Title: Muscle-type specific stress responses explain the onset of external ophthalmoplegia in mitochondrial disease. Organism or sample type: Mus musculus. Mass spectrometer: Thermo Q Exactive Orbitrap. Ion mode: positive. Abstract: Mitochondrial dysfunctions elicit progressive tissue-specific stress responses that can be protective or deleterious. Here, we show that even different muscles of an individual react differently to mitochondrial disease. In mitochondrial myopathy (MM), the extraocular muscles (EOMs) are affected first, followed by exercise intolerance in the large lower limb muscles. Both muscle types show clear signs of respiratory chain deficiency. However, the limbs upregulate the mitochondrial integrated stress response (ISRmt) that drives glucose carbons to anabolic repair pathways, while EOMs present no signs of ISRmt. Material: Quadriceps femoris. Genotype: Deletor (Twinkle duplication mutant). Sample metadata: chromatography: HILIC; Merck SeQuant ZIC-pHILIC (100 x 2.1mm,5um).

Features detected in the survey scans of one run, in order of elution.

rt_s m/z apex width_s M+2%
6 167.154 1.0e6 12 -
16 106.972 1.0e6 13 -
17 82.053 1.8e6 26 -
17 139.123 5.2e5 90 -
17 241.155 3.3e5 21 -
17 384.296 2.8e5 25 -
17 240.142 1.9e5 89 -
17 428.276 1.7e5 18 -
22 114.066 1.4e6 6 -
28 128.949 1.8e5 26 -
31 239.139 1.3e6 95 -
31 81.045 6.0e5 18 -
31 182.165 3.5e5 51 -
31 210.197 2.4e5 25 -
31 196.170 1.7e5 14 -
31 193.134 1.6e5 40 -
34 56.050 2.0e5 113 -
37 82.053 1.8e6 10 -
37 114.066 1.7e6 5 -
37 104.071 6.8e5 40 -
38 106.972 1.5e6 24 -
42 59.061 6.5e5 59 -
47 82.053 1.6e6 10 -
47 74.071 2.7e5 18 -
48 61.040 6.2e5 10 -
49 114.066 1.5e6 18 -
54 61.040 6.2e5 11 -
57 128.949 3.3e5 39 -
59 329.005 1.6e5 95 -
66 144.982 2.4e5 81 -
67 215.125 2.2e5 70 -
70 81.045 9.2e5 7 -
70 59.061 6.6e5 45 -
72 106.972 2.1e6 55 -
72 114.066 2.0e6 25 -
72 104.071 1.1e6 18 -
72 61.040 7.3e5 11 -
72 60.045 2.6e5 39 -
73 273.167 2.9e5 69 -
78 61.040 6.6e5 14 -
80 104.071 8.0e5 15 -
80 100.076 5.9e5 19 -
81 224.128 6.9e5 65 -
81 208.939 4.4e5 64 -
81 222.113 4.1e5 64 -
82 128.949 3.1e5 31 -
87 331.209 1.9e5 69 -
88 274.936 6.4e5 63 -
89 82.053 1.8e6 20 -
93 128.957 3.3e5 34 -
94 296.918 2.0e6 63 -
94 318.900 1.4e6 53 -
94 252.928 1.1e6 63 -
94 212.936 1.0e6 68 -
94 464.883 3.8e5 52 -
94 358.919 3.0e5 55 -
94 261.121 2.3e5 96 -
94 424.864 2.2e5 43 -
95 340.882 1.6e6 49 2
95 380.901 7.4e5 63 3
95 380.875 4.2e5 40 -
95 548.866 2.2e5 52 -
95 358.893 2.1e5 49 -
95 446.846 1.8e5 40 -
95 442.901 1.7e5 43 -
96 402.883 5.8e5 51 -
96 526.884 4.0e5 52 -
96 486.865 2.4e5 51 -
99 114.066 2.2e6 25 -
99 104.071 1.2e6 18 -
99 130.159 9.4e5 47 -
99 61.040 7.5e5 15 -
99 100.076 7.3e5 12 -
99 147.998 4.7e5 71 -
99 104.008 4.0e5 44 -
99 132.077 1.5e5 39 -
102 290.189 8.7e5 8 -
102 412.306 4.0e5 7 -
102 347.227 3.6e5 8 -
102 323.528 3.2e5 7 -
104 540.426 1.8e6 12 6
104 363.238 9.8e5 9 -
104 350.207 9.3e5 8 -
104 568.458 8.9e5 13 -
104 434.780 8.6e5 12 -
104 666.368 5.5e5 8 -
104 292.192 5.3e5 7 -
104 263.935 4.6e5 7 -
104 324.621 4.5e5 6 -
104 292.443 3.8e5 9 -
104 324.420 3.7e5 7 -
104 347.427 3.5e5 8 -
104 391.745 3.5e5 7 -
104 290.591 3.0e5 9 -
104 290.792 2.9e5 7 -
104 426.322 2.3e5 8 -
104 742.500 2.2e5 6 -
104 381.257 2.1e5 7 -
104 708.512 1.8e5 6 -
104 404.063 1.7e5 9 -
104 290.992 1.7e5 5 -
104 324.822 1.5e5 6 -
105 357.215 1.7e6 9 -
105 351.243 1.5e6 12 -
105 389.254 1.2e6 9 -
105 362.987 1.1e6 9 -
105 294.861 1.0e6 8 -
105 334.479 1.0e6 8 -
105 334.730 8.1e5 9 -
105 263.684 7.2e5 7 -
105 434.032 5.0e5 8 -
105 405.524 4.8e5 11 -
105 433.782 4.7e5 11 -
105 405.274 4.0e5 8 -
105 427.265 3.2e5 7 -
105 347.628 2.4e5 7 -
105 391.495 2.1e5 8 -
105 267.985 1.8e5 6 -
105 332.872 1.8e5 6 -
105 384.916 1.8e5 6 -
105 304.865 1.6e5 7 -
105 317.882 1.5e5 5 -
106 256.851 1.3e6 12 -
106 483.647 8.5e5 13 -
106 663.454 4.2e5 11 -
106 372.220 4.1e5 14 -
106 643.290 4.0e5 19 -
106 362.298 3.8e5 7 -
106 446.305 2.9e5 9 -
106 267.785 2.6e5 7 -
106 682.363 2.3e5 6 -
106 497.208 2.3e5 6 -
106 534.287 2.0e5 8 -
106 404.264 1.6e5 8 -
106 610.184 1.5e5 7 -
106 444.405 1.5e5 8 -
106 554.176 1.5e5 6 -
107 654.332 1.8e6 11 -
107 680.480 1.4e6 12 11
107 801.552 1.2e6 11 15
107 445.636 8.8e5 12 -
107 719.424 8.2e5 12 -
107 621.310 7.8e5 12 22
107 322.212 5.1e5 20 -
107 383.400 2.7e5 11 -
107 540.029 2.6e5 7 -
107 425.775 2.3e5 5 -
107 417.159 2.3e5 7 -
107 332.185 2.2e5 11 -
107 659.287 2.2e5 9 -
107 365.212 2.2e5 7 -
107 414.357 2.1e5 11 -
107 488.395 2.1e5 9 -
107 637.305 2.1e5 9 -
107 498.804 2.1e5 11 -
107 487.262 2.0e5 6 -
107 724.966 1.8e5 6 -
107 59.573 1.7e5 6 -
107 70.925 1.5e5 6 -
108 441.788 1.6e6 12 -
108 526.361 5.8e5 12 -
108 315.204 4.2e5 11 -
108 343.199 3.3e5 13 -
108 485.290 2.9e5 14 -
108 421.310 2.8e5 8 -
108 407.176 2.6e5 16 -
108 460.294 2.6e5 11 -
108 384.208 2.4e5 8 -
108 315.227 2.1e5 6 -
108 567.365 2.1e5 7 -
108 730.463 2.0e5 11 -
108 419.315 1.7e5 9 -
108 521.658 1.6e5 9 -
108 369.336 1.5e5 8 -
109 329.243 1.9e6 10 -
109 506.254 1.8e6 14 -
109 489.227 8.0e5 13 -
109 462.147 6.1e5 13 -
109 386.326 4.8e5 14 -
109 583.378 4.7e5 12 -
109 391.284 3.5e5 15 -
109 355.321 3.5e5 14 -
109 385.230 3.0e5 13 -
109 469.176 2.8e5 11 -
109 379.228 2.8e5 8 -
109 311.127 2.6e5 7 -
109 713.422 2.6e5 9 -
109 399.347 2.3e5 12 -
109 430.389 2.2e5 8 -
109 448.247 2.1e5 6 -
109 427.378 1.8e5 8 -
109 614.483 1.7e5 5 -
109 449.186 1.7e5 7 -
109 383.352 1.5e5 8 -
111 434.290 2.5e6 13 -
111 293.191 2.3e6 24 -
111 502.317 1.0e6 13 -
111 440.410 8.8e5 14 -
111 439.246 8.2e5 16 -
111 404.283 6.0e5 12 -
